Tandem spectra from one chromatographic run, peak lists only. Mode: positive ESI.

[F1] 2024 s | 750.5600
peak_mz	Rel. Int.
443.671	10
461.418	10
507.523	12
524.561	9
536.024	10
538.570	8
562.415	13
564.484	8
577.403	8
579.524	9
591.461	11
604.600	12
620.516	22
648.582	12
662.340	18
663.574	19
664.661	9
665.362	34
673.660	9
674.406	9
676.467	17
687.496	11
689.898	45
690.604	34
691.584	15
692.481	37
693.380	11
697.573	12
705.855	16
706.728	10
714.232	18
715.498	23
723.397	13
732.280	64
732.880	100
733.534	31

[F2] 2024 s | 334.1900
peak_mz	Rel. Int.
97.065	14
99.044	16
104.992	47
112.064	7
123.080	7
149.063	7
169.085	11
215.128	100
224.773	6
241.270	14
274.171	8
276.151	7
286.154	6
305.092	7
316.185	13
316.228	11

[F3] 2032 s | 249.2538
peak_mz	Rel. Int.
118.148	31
132.130	100
203.236	2
231.154	9

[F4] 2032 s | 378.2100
peak_mz	Rel. Int.
97.064	59
99.044	100
101.059	51
113.059	38
123.080	44
160.976	34
202.919	32
264.307	30
277.108	31
360.257	42
360.378	29

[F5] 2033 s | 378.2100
peak_mz	Rel. Int.
97.043	12
99.046	23
101.045	8
109.106	6
113.147	11
115.107	18
123.109	11
139.155	6
141.087	10
142.092	6
157.045	19
191.152	8
192.049	5
196.234	8
213.240	6
248.265	15
277.086	6
289.352	7
290.194	7
293.170	14
294.169	5
300.251	5
302.029	5
315.149	8
316.353	8
318.161	37
319.126	21
320.205	12
324.377	5
332.254	8
334.213	12
336.249	10
342.328	11
343.179	20
360.260	100
361.234	64

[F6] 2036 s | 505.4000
peak_mz	Rel. Int.
235.132	4
267.112	5
281.087	5
319.201	8
329.296	8
331.214	5
333.090	11
335.252	5
345.180	7
349.378	6
351.213	5
375.322	6
391.302	9
401.350	8
405.218	7
417.279	15
420.253	5
423.226	5
428.497	4
429.331	8
431.186	7
433.352	10
443.512	7
445.139	44
446.175	9
447.227	26
448.032	8
459.209	14
461.408	13
469.426	13
470.254	7
478.437	5
486.683	16
487.426	100
488.277	39
496.886	17

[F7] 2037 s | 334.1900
peak_mz	Rel. Int.
97.135	15
105.052	10
115.105	9
131.108	4
149.030	8
155.052	8
157.049	8
167.147	7
171.108	18
181.197	6
189.139	8
194.226	5
197.179	7
203.210	11
215.142	59
217.100	5
222.214	9
249.141	10
257.175	4
259.730	8
261.871	9
271.148	5
272.203	7
274.112	30
275.118	12
276.235	26
277.132	5
278.270	8
281.211	5
288.191	4
292.237	6
298.344	10
299.314	21
306.260	13
316.208	100
317.190	57

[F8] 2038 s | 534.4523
peak_mz	Rel. Int.
311.272	5
364.255	4
377.351	6
403.461	6
404.258	8
405.207	5
413.016	5
416.384	4
421.297	4
429.665	4
432.310	5
435.275	6
439.334	6
446.331	6
447.342	7
449.128	13
450.101	9
452.902	5
458.382	5
460.368	4
471.046	4
472.269	4
473.405	6
474.321	22
475.200	22
476.216	18
477.170	12
489.486	5
490.335	9
491.239	8
498.340	8
499.392	23
516.462	85
517.388	100
525.548	38
526.450	6

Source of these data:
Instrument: LTQ Velos ETD
Study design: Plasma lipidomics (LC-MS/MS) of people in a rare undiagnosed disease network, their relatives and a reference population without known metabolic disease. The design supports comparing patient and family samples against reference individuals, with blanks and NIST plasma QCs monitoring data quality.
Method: LC-MS/MS lipidomics positive mode
Run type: pooled QC
Data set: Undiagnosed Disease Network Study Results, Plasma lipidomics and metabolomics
